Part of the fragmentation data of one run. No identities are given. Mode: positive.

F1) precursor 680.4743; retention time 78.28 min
483.566 [10]
517.126 [9]
521.758 [7]
551.309 [7]
593.723 [7]
595.536 [7]
620.749 [8]
621.595 [16]
622.294 [12]
624.499 [66]
638.386 [11]
644.131 [12]
645.450 [15]
652.249 [11]
662.562 [100]
663.551 [88]
671.960 [10]
674.761 [7]

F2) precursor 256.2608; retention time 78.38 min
109.118 [4]
116.144 [7]
138.067 [4]
154.098 [3]
156.181 [11]
182.014 [6]
196.107 [62]
198.041 [19]
210.212 [19]
212.220 [3]
213.190 [10]
214.097 [19]
215.030 [6]
220.090 [21]
221.190 [5]
228.168 [4]
238.195 [100]
239.083 [86]

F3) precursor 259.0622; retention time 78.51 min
113.048 [5]
147.032 [17]
171.100 [6]
175.205 [14]
177.097 [9]
185.229 [8]
199.077 [44]
200.083 [10]
201.061 [6]
206.971 [8]
213.101 [11]
215.089 [16]
216.016 [7]
217.075 [35]
230.277 [11]
231.178 [7]
241.102 [100]
242.187 [39]

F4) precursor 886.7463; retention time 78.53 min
184.028 [100]
185.049 [25]
185.979 [7]
478.531 [6]
599.429 [5]
604.299 [5]
618.550 [9]
700.489 [8]
725.500 [6]
799.833 [7]
801.465 [5]
826.152 [6]
826.783 [16]
827.842 [8]
850.308 [5]
856.578 [5]
868.668 [31]
869.916 [13]

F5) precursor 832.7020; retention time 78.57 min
184.080 [100]
185.059 [15]
186.050 [4]
281.117 [4]
355.020 [3]
478.363 [3]
511.484 [3]
577.029 [2]
595.253 [2]
642.483 [4]
698.165 [3]
745.548 [7]
758.489 [3]
774.033 [3]
774.674 [5]
775.321 [3]
790.101 [4]
814.691 [13]

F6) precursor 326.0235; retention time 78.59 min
181.203 [1]
183.165 [3]
228.263 [1]
229.145 [1]
233.159 [5]
239.240 [1]
255.924 [1]
265.092 [9]
265.978 [100]
266.988 [36]
268.069 [5]
279.261 [1]
280.130 [1]
283.349 [2]
290.213 [3]
307.148 [8]
308.142 [13]
309.124 [7]

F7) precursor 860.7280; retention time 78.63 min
183.960 [100]
185.053 [19]
186.111 [5]
244.987 [5]
335.252 [5]
504.406 [9]
603.639 [6]
675.589 [12]
677.865 [4]
715.444 [4]
772.576 [5]
800.610 [6]
801.599 [5]
816.732 [5]
817.666 [6]
842.865 [8]
843.711 [27]
851.490 [9]

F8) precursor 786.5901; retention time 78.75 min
184.060 [100]
497.333 [3]
504.187 [4]
598.509 [4]
604.008 [3]
628.073 [3]
635.608 [3]
688.881 [2]
726.373 [12]
727.713 [4]
728.849 [3]
742.642 [6]
743.630 [7]
758.987 [4]
760.114 [5]
768.517 [26]
769.523 [10]
770.483 [2]

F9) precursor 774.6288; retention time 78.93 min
184.029 [100]
185.001 [2]
414.345 [2]
489.288 [2]
536.538 [3]
547.229 [2]
586.417 [2]
624.020 [2]
633.723 [5]
655.788 [2]
712.702 [2]
714.307 [3]
715.105 [2]
716.536 [3]
731.622 [12]
739.168 [2]
756.613 [11]
757.794 [5]

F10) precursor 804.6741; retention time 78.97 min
183.954 [100]
185.061 [5]
520.462 [4]
566.676 [4]
591.431 [13]
600.420 [3]
605.382 [2]
621.585 [6]
687.542 [3]
692.921 [2]
700.554 [3]
744.551 [5]
745.462 [6]
759.067 [3]
759.795 [3]
768.506 [5]
786.846 [16]
787.647 [9]

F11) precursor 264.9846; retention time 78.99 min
137.081 [6]
149.018 [4]
151.097 [5]
163.202 [8]
179.110 [4]
181.043 [20]
205.129 [14]
206.033 [8]
207.102 [18]
219.204 [10]
221.019 [6]
223.140 [7]
229.260 [13]
235.779 [5]
237.234 [4]
246.142 [13]
247.163 [100]
248.149 [7]

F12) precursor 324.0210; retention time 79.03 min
181.059 [3]
197.238 [2]
233.180 [3]
236.193 [3]
238.135 [2]
249.301 [3]
250.303 [3]
263.982 [100]
264.992 [58]
266.144 [5]
280.115 [3]
281.248 [3]
282.123 [2]
288.208 [3]
305.341 [13]
306.203 [26]
307.165 [20]
307.897 [2]

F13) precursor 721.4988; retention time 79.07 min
184.011 [100]
185.107 [11]
441.233 [4]
483.433 [5]
533.404 [9]
580.653 [7]
595.482 [10]
637.098 [4]
661.247 [21]
662.201 [5]
663.490 [7]
677.147 [7]
685.516 [4]
689.520 [5]
702.924 [7]
703.653 [32]
704.708 [6]
712.255 [4]

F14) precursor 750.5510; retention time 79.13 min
91.053 [2]
93.069 [2]
95.085 [2]
105.068 [2]
119.084 [2]
121.100 [3]
123.115 [2]
124.998 [5]
184.071 [100]
185.075 [21]
186.075 [7]
314.898 [3]
315.897 [4]
316.899 [8]
387.284 [3]
398.990 [6]
399.992 [5]
400.993 [12]

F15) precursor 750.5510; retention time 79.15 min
184.095 [81]
184.997 [21]
361.271 [14]
364.313 [100]
387.385 [50]
390.251 [96]
392.258 [25]
510.603 [15]
686.933 [18]
689.989 [28]
691.089 [27]
692.034 [67]
692.940 [22]
706.496 [13]
707.585 [27]
731.896 [21]
732.635 [80]
733.646 [20]

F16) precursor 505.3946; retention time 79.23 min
362.243 [3]
362.972 [6]
391.311 [5]
393.164 [4]
417.464 [8]
420.221 [5]
429.299 [5]
445.202 [31]
446.075 [8]
447.252 [18]
448.100 [5]
469.450 [7]
474.885 [6]
477.759 [4]
487.348 [100]
488.326 [12]
492.266 [4]
496.851 [20]

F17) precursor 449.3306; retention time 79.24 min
140.960 [7]
142.051 [10]
179.135 [5]
291.221 [8]
321.013 [5]
389.144 [30]
390.135 [5]
391.101 [37]
405.289 [11]
406.108 [10]
407.036 [13]
413.367 [6]
417.317 [9]
426.198 [5]
431.285 [100]
432.366 [15]
440.104 [5]
441.249 [7]

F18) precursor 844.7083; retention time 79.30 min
184.004 [100]
372.318 [4]
464.468 [17]
490.391 [4]
584.402 [5]
588.607 [5]
659.729 [6]
661.720 [4]
693.796 [4]
720.859 [5]
784.580 [6]
785.639 [26]
786.671 [9]
818.640 [4]
825.637 [5]
826.734 [11]
827.622 [9]
828.941 [5]

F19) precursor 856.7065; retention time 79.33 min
184.017 [100]
572.484 [2]
576.483 [1]
588.485 [3]
592.444 [4]
599.516 [2]
600.736 [2]
614.573 [1]
616.531 [2]
673.811 [1]
715.794 [2]
795.608 [2]
796.772 [2]
797.758 [5]
809.401 [1]
821.614 [1]
838.167 [5]
839.425 [4]

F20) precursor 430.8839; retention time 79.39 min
98.977 [2]
208.883 [10]
210.966 [5]
311.355 [1]
318.892 [47]
320.878 [100]
321.758 [1]
343.158 [1]
370.264 [1]
371.117 [1]
395.270 [1]
412.329 [1]
413.225 [4]
422.126 [1]

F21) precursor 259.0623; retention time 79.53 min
147.038 [31]
154.188 [8]
156.974 [11]
175.195 [10]
177.118 [7]
179.110 [7]
183.088 [8]
185.130 [13]
195.211 [6]
199.130 [24]
213.098 [15]
215.110 [8]
216.053 [9]
217.125 [44]
227.131 [7]
240.288 [11]
241.147 [100]
242.054 [42]

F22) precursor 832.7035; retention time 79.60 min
184.002 [100]
185.156 [8]
186.037 [3]
354.970 [6]
448.222 [2]
548.844 [2]
665.221 [3]
673.381 [2]
700.700 [2]
745.567 [3]
769.455 [2]
772.886 [3]
773.594 [3]
774.601 [2]
788.117 [2]
789.630 [2]
814.651 [9]
815.629 [3]

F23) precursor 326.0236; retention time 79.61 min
210.077 [1]
233.237 [4]
262.194 [2]
265.003 [4]
265.989 [100]
267.015 [29]
268.188 [4]
283.094 [2]
284.249 [2]
289.337 [2]
298.311 [1]
307.244 [7]
308.273 [12]
309.232 [6]

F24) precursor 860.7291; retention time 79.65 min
184.031 [100]
185.114 [24]
186.131 [13]
244.188 [3]
575.719 [3]
577.049 [4]
578.212 [3]
737.795 [6]
800.508 [11]
801.497 [6]
802.364 [5]
803.916 [3]
822.754 [4]
829.781 [5]
842.617 [17]
843.575 [19]
844.279 [10]
851.975 [6]

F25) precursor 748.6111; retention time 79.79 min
183.979 [100]
185.078 [4]
186.063 [2]
364.298 [18]
385.323 [7]
548.490 [4]
563.623 [8]
605.721 [3]
606.566 [6]
607.585 [15]
688.686 [4]
690.363 [4]
691.063 [3]
705.354 [3]
712.337 [3]
729.752 [4]
730.591 [13]
731.558 [10]

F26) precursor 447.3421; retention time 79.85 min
99.073 [11]
141.088 [84]
149.042 [10]
167.043 [3]
289.127 [100]
306.131 [4]
307.215 [38]
345.334 [3]
359.302 [5]
387.245 [14]
388.378 [4]
389.234 [4]
390.064 [4]
405.350 [5]
411.301 [4]
429.334 [19]
430.426 [6]
431.146 [3]

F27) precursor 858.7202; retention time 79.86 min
183.976 [100]
184.979 [4]
186.121 [1]
510.479 [1]
594.599 [3]
601.885 [1]
675.651 [2]
800.271 [2]
840.168 [2]
840.896 [3]
841.753 [3]

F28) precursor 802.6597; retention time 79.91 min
184.030 [100]
185.041 [2]
537.292 [2]
538.447 [3]
546.359 [6]
619.685 [3]
645.234 [2]
714.251 [2]
742.507 [3]
744.503 [4]
756.443 [4]
759.677 [3]
770.786 [2]
774.805 [2]
784.046 [2]
784.803 [11]
785.726 [4]
793.858 [3]

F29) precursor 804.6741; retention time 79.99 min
183.953 [100]
185.045 [5]
519.817 [2]
591.409 [15]
605.554 [2]
621.563 [2]
668.517 [3]
699.784 [2]
744.376 [6]
745.540 [8]
758.874 [5]
760.536 [2]
761.469 [2]
763.112 [2]
782.844 [2]
786.439 [18]
787.376 [13]
788.140 [2]

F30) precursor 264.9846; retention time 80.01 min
111.120 [4]
137.098 [6]
149.108 [11]
151.155 [4]
163.142 [6]
181.011 [22]
191.184 [4]
204.964 [8]
206.093 [4]
207.000 [22]
209.038 [10]
219.186 [9]
221.234 [4]
223.093 [4]
229.190 [14]
237.091 [5]
247.059 [100]
248.200 [13]

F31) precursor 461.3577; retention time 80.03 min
85.117 [12]
140.956 [24]
155.205 [41]
289.054 [83]
303.216 [29]
321.154 [13]
330.302 [11]
377.256 [10]
401.077 [45]
403.186 [64]
405.317 [16]
415.274 [18]
417.247 [11]
419.360 [10]
426.398 [11]
433.116 [11]
443.322 [100]
444.240 [49]

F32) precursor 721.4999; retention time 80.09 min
183.991 [100]
185.047 [17]
371.269 [5]
465.222 [6]
521.262 [5]
551.429 [5]
595.435 [12]
611.301 [5]
661.494 [25]
662.258 [5]
663.263 [13]
676.862 [5]
685.539 [7]
692.887 [5]
703.007 [13]
703.650 [26]
704.355 [12]
712.328 [7]

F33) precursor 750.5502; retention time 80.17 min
95.085 [2]
109.100 [2]
119.084 [1]
124.999 [2]
184.071 [100]
185.075 [20]
186.076 [6]
281.810 [1]
316.900 [2]
361.271 [3]
387.285 [7]
390.272 [1]
398.989 [8]
399.992 [9]
400.992 [17]

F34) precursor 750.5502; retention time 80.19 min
184.043 [95]
185.045 [29]
361.129 [24]
364.232 [80]
387.362 [40]
390.281 [100]
511.554 [17]
519.866 [19]
627.601 [17]
665.719 [17]
690.731 [19]
691.985 [74]
706.759 [27]
707.628 [49]
715.061 [21]
731.570 [23]
732.522 [84]
733.478 [50]

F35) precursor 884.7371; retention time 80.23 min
183.970 [100]
185.004 [2]
508.477 [2]
510.611 [2]
599.540 [2]
601.011 [3]
602.496 [2]
701.851 [3]
782.369 [2]
797.535 [2]
824.646 [7]
825.661 [3]
826.774 [3]
840.381 [2]
842.921 [2]
866.747 [7]
867.663 [7]
869.114 [2]

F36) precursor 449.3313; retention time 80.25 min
97.099 [16]
123.115 [21]
137.998 [22]
149.023 [27]
161.998 [22]
179.025 [63]
202.862 [14]
205.959 [25]
224.977 [34]
244.903 [14]
251.911 [14]
264.980 [26]
265.984 [16]
266.005 [17]
266.984 [100]
304.942 [28]
341.222 [14]
377.991 [15]

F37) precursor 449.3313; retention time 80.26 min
179.061 [10]
290.158 [17]
291.278 [10]
309.296 [8]
361.350 [8]
365.333 [7]
380.807 [8]
388.391 [9]
389.255 [35]
390.313 [7]
391.194 [35]
405.158 [8]
406.089 [10]
407.178 [9]
430.344 [14]
431.368 [100]
432.345 [21]
440.375 [16]

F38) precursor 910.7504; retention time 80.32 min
184.062 [72]
609.462 [12]
625.529 [11]
626.592 [21]
627.607 [49]
628.517 [36]
653.500 [20]
685.422 [12]
737.702 [11]
807.427 [21]
825.726 [53]
850.805 [48]
851.794 [75]
852.730 [100]
882.621 [11]
892.826 [54]
893.873 [59]
895.644 [10]

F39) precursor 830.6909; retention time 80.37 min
183.992 [100]
574.277 [3]
575.061 [2]
592.705 [2]
646.789 [1]
689.772 [3]
770.598 [2]
771.670 [3]
812.742 [6]
813.704 [3]

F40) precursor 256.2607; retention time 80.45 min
102.099 [5]
123.167 [10]
141.005 [6]
151.859 [5]
154.155 [7]
170.110 [7]
178.095 [6]
186.216 [7]
196.121 [40]
211.197 [8]
211.941 [6]
213.112 [9]
214.025 [31]
220.259 [11]
221.108 [12]
238.238 [100]
239.250 [45]
247.070 [7]

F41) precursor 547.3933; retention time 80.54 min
193.000 [2]
305.083 [100]
306.129 [2]
323.100 [23]
379.431 [2]
405.344 [2]
417.267 [6]
434.060 [3]
435.258 [59]
487.164 [14]
488.231 [2]
489.252 [5]
504.572 [2]
511.656 [2]
529.349 [21]
530.402 [40]
538.266 [2]
538.988 [2]

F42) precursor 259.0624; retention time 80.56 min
135.125 [10]
136.143 [7]
147.113 [13]
156.983 [8]
159.011 [9]
173.210 [10]
175.111 [30]
199.186 [50]
201.240 [9]
213.123 [11]
215.076 [16]
217.124 [44]
223.182 [7]
226.995 [6]
230.281 [20]
231.175 [27]
241.218 [100]
242.176 [27]

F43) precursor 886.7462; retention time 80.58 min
184.015 [100]
185.108 [13]
602.523 [10]
630.051 [6]
696.636 [6]
713.356 [5]
766.842 [5]
798.334 [6]
804.304 [6]
825.029 [8]
826.612 [18]
827.825 [6]
828.949 [7]
832.193 [8]
851.500 [7]
852.125 [11]
868.776 [29]
869.693 [21]

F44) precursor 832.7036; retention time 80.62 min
183.983 [100]
185.075 [5]
186.179 [4]
355.079 [4]
561.617 [3]
592.367 [2]
594.548 [2]
649.964 [5]
671.292 [1]
717.399 [3]
745.675 [2]
756.254 [3]
773.140 [6]
775.101 [5]
796.523 [1]
802.950 [2]
814.712 [8]
815.698 [4]

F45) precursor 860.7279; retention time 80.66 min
184.060 [100]
184.997 [41]
186.086 [11]
589.624 [6]
632.493 [6]
675.876 [10]
773.690 [8]
797.502 [7]
800.616 [10]
801.581 [9]
817.676 [8]
819.190 [6]
842.644 [23]
843.584 [22]
844.313 [9]
847.747 [7]
851.746 [8]
860.728 [42]

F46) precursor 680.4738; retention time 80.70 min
406.220 [5]
423.419 [4]
424.373 [4]
595.339 [7]
605.475 [6]
607.158 [4]
608.376 [8]
620.248 [27]
621.083 [6]
622.286 [26]
623.227 [8]
624.495 [44]
634.840 [6]
636.372 [7]
644.415 [9]
662.464 [100]
663.578 [76]
672.107 [7]

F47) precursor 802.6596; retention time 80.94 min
183.992 [100]
185.024 [2]
521.324 [2]
532.451 [2]
545.407 [2]
546.410 [2]
574.276 [4]
598.529 [1]
661.575 [6]
741.483 [2]
745.409 [5]
752.383 [2]
758.077 [2]
759.505 [7]
770.957 [2]
784.607 [10]
785.238 [2]
786.730 [2]

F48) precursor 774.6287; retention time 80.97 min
184.047 [100]
510.489 [2]
532.716 [3]
533.432 [2]
590.553 [2]
619.462 [2]
632.768 [2]
650.683 [2]
672.860 [1]
714.576 [4]
716.549 [4]
731.594 [18]
732.510 [4]
745.724 [2]
747.714 [2]
756.715 [13]
757.463 [10]
774.629 [51]

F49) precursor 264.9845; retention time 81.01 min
149.194 [9]
167.173 [5]
175.188 [3]
177.091 [6]
180.924 [13]
183.231 [5]
203.218 [3]
205.064 [14]
207.146 [13]
219.163 [9]
223.247 [12]
229.238 [15]
230.217 [4]
233.236 [3]
236.204 [5]
237.240 [6]
247.224 [100]
248.138 [12]

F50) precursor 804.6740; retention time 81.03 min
183.989 [100]
478.150 [3]
585.362 [3]
591.485 [7]
604.420 [4]
632.614 [3]
663.685 [3]
676.355 [3]
692.594 [3]
706.849 [3]
726.494 [3]
744.513 [5]
745.573 [7]
761.533 [6]
768.340 [5]
786.691 [11]
787.652 [8]
795.544 [5]

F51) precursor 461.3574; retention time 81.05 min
141.147 [24]
155.087 [13]
289.126 [20]
301.136 [15]
303.093 [38]
307.172 [19]
381.215 [11]
387.230 [17]
398.007 [12]
401.210 [55]
403.184 [93]
405.193 [16]
415.428 [13]
425.247 [12]
443.324 [100]
444.310 [59]
452.260 [40]
453.212 [13]

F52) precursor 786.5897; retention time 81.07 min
184.024 [100]
382.287 [4]
463.437 [4]
470.269 [3]
522.507 [4]
535.521 [4]
645.683 [4]
663.069 [4]
698.664 [11]
726.652 [9]
728.054 [6]
728.711 [5]
742.540 [4]
743.575 [7]
759.389 [4]
768.573 [18]
769.432 [20]
770.452 [5]

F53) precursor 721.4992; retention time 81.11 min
183.981 [100]
185.143 [8]
437.287 [4]
465.316 [5]
468.098 [5]
533.503 [7]
580.243 [9]
659.437 [4]
661.133 [25]
663.111 [23]
663.776 [4]
679.275 [8]
685.381 [5]
691.569 [5]
693.561 [4]
703.310 [51]
704.371 [15]
705.010 [7]

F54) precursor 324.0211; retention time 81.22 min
137.111 [2]
151.107 [3]
168.084 [2]
168.869 [2]
239.114 [2]
240.244 [3]
263.290 [6]
264.014 [100]
264.994 [52]
266.165 [3]
267.109 [3]
278.195 [5]
280.192 [3]
288.253 [3]
296.268 [5]
305.258 [16]
306.200 [30]
307.193 [14]

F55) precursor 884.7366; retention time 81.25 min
183.971 [100]
597.733 [2]
599.525 [2]
600.473 [2]
601.508 [3]
602.402 [2]
616.649 [4]
627.587 [2]
628.456 [4]
701.813 [3]
820.644 [2]
824.493 [5]
825.769 [5]
827.233 [2]
843.317 [2]
866.118 [4]
867.165 [7]
868.009 [5]

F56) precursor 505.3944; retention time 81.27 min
427.226 [6]
428.465 [6]
429.421 [6]
433.298 [5]
443.247 [6]
445.189 [20]
446.341 [11]
447.336 [17]
448.118 [4]
449.510 [5]
459.395 [5]
463.395 [10]
487.424 [100]
488.264 [63]
488.968 [8]
495.732 [6]
496.736 [17]
497.493 [8]

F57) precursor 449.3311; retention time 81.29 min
141.146 [16]
179.113 [17]
289.952 [26]
291.190 [26]
361.372 [14]
364.078 [7]
373.318 [9]
379.054 [7]
389.143 [61]
389.958 [9]
391.087 [39]
392.165 [8]
403.328 [11]
407.275 [9]
413.264 [14]
431.414 [100]
432.405 [24]
441.176 [7]

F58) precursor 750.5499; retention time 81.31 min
95.084 [3]
107.084 [2]
109.100 [2]
119.084 [3]
124.999 [6]
135.079 [2]
184.071 [100]
185.074 [22]
186.075 [7]
205.960 [2]
266.280 [2]
314.899 [3]
315.899 [6]
316.899 [10]
387.284 [2]
398.989 [7]
399.991 [8]
400.993 [14]

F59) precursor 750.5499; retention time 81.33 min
183.985 [72]
361.341 [23]
364.243 [54]
387.415 [40]
390.319 [44]
591.635 [24]
609.687 [14]
625.996 [17]
665.113 [15]
690.499 [24]
692.059 [52]
692.944 [19]
707.604 [25]
714.507 [18]
731.738 [38]
732.648 [100]
733.469 [23]
740.828 [14]

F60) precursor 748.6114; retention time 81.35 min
183.941 [100]
185.053 [10]
364.324 [20]
385.267 [5]
510.456 [3]
563.535 [9]
603.394 [2]
607.553 [10]
663.595 [3]
688.459 [6]
689.430 [4]
690.867 [3]
704.189 [6]
705.430 [6]
712.729 [3]
730.592 [22]
731.611 [16]
739.175 [4]

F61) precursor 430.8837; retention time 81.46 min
98.961 [1]
208.875 [10]
210.992 [6]
311.339 [1]
318.895 [50]
320.882 [100]
343.063 [2]
370.389 [1]
371.293 [1]
412.353 [3]
413.283 [4]

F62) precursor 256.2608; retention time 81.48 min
88.048 [5]
98.118 [5]
138.091 [8]
143.982 [6]
155.179 [6]
164.048 [5]
194.850 [6]
196.205 [28]
198.089 [15]
208.951 [9]
210.208 [17]
211.099 [8]
213.142 [12]
214.046 [8]
220.152 [20]
221.236 [15]
238.172 [100]
239.159 [66]

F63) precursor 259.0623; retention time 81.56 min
108.133 [5]
159.062 [11]
181.028 [4]
185.106 [4]
189.128 [7]
197.182 [6]
199.121 [21]
199.959 [5]
201.144 [8]
213.181 [27]
214.171 [7]
217.072 [35]
227.208 [5]
230.269 [16]
231.140 [10]
240.115 [21]
241.173 [100]
242.130 [24]

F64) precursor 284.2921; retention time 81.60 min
100.088 [6]
166.108 [11]
196.060 [7]
209.084 [9]
223.099 [6]
224.174 [11]
226.179 [15]
237.108 [6]
240.186 [25]
241.081 [6]
242.193 [36]
243.008 [19]
248.178 [13]
249.187 [24]
250.153 [5]
255.271 [6]
266.220 [100]
267.225 [61]

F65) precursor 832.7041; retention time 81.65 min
184.013 [100]
185.042 [7]
186.105 [4]
281.033 [2]
355.013 [2]
478.988 [2]
561.787 [2]
579.709 [3]
594.568 [3]
745.495 [2]
755.375 [2]
773.599 [3]
774.635 [2]
788.401 [2]
789.759 [2]
803.074 [3]
814.558 [7]
817.727 [3]

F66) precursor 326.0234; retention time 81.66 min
113.056 [1]
154.987 [1]
181.985 [2]
194.111 [2]
226.154 [1]
233.153 [4]
264.905 [5]
265.939 [100]
267.036 [39]
268.160 [4]
270.065 [1]
289.222 [3]
291.148 [1]
294.305 [1]
298.313 [1]
307.326 [7]
308.190 [17]
309.170 [9]

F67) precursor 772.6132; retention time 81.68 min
183.965 [100]
360.274 [3]
443.538 [2]
481.128 [2]
486.285 [2]
504.464 [5]
516.412 [2]
672.758 [3]
712.499 [2]
713.635 [11]
715.162 [3]
718.478 [2]
729.491 [5]
740.539 [3]
747.360 [2]
754.534 [19]
755.730 [10]
756.606 [3]

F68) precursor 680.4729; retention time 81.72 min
448.425 [5]
506.413 [8]
511.286 [5]
565.833 [5]
593.703 [6]
603.293 [6]
619.931 [18]
621.025 [6]
621.935 [38]
622.543 [6]
624.396 [23]
630.031 [6]
636.484 [9]
637.482 [9]
645.203 [15]
648.483 [6]
662.526 [100]
663.543 [76]

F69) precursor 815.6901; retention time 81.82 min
183.975 [69]
559.546 [15]
685.615 [5]
730.760 [3]
740.972 [7]
753.531 [4]
755.482 [7]
756.623 [15]
757.234 [3]
771.537 [4]
774.019 [3]
775.931 [5]
779.002 [4]
797.722 [27]
798.562 [10]
799.817 [4]
807.446 [4]
815.698 [100]

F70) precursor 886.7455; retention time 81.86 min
183.940 [100]
185.070 [19]
504.341 [11]
506.362 [9]
601.586 [13]
629.537 [11]
704.875 [11]
801.726 [11]
809.490 [12]
824.721 [13]
825.907 [23]
826.759 [26]
827.794 [11]
844.796 [12]
854.885 [16]
868.676 [52]
869.690 [27]
877.676 [11]

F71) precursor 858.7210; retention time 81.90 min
183.977 [100]
185.002 [4]
186.170 [2]
594.559 [2]
674.110 [1]
675.665 [4]
771.540 [1]
797.050 [1]
799.742 [1]
800.980 [2]
840.779 [5]
841.653 [3]

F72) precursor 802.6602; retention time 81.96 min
184.013 [100]
185.058 [4]
538.378 [2]
546.306 [3]
616.353 [3]
621.645 [2]
661.728 [3]
714.640 [2]
729.536 [2]
739.694 [2]
742.534 [5]
744.608 [2]
759.254 [5]
760.407 [5]
764.374 [2]
767.619 [4]
784.777 [13]
785.901 [3]

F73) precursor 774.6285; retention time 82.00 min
183.945 [100]
369.844 [2]
381.397 [2]
385.207 [4]
476.389 [2]
538.537 [2]
546.429 [2]
561.295 [2]
601.950 [1]
630.568 [2]
688.538 [2]
713.635 [2]
714.471 [4]
715.611 [2]
721.626 [2]
731.571 [15]
756.411 [5]
757.476 [3]

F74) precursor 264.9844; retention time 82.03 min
123.077 [7]
141.137 [3]
167.027 [3]
181.017 [25]
183.128 [4]
191.084 [8]
204.071 [4]
204.985 [13]
207.073 [29]
209.138 [3]
219.131 [8]
222.154 [3]
223.076 [4]
229.179 [5]
237.298 [3]
246.210 [10]
247.155 [100]
248.155 [4]

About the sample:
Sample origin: Homo sapiens
Acquired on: LTQ Orbitrap Velos
Extract: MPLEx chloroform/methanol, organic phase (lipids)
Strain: Calu-3
Time: 12 h
Treatment: pandemic H1N1 influenza virus (Cal04)
Material: cultured lung cells, lipid extract
Method: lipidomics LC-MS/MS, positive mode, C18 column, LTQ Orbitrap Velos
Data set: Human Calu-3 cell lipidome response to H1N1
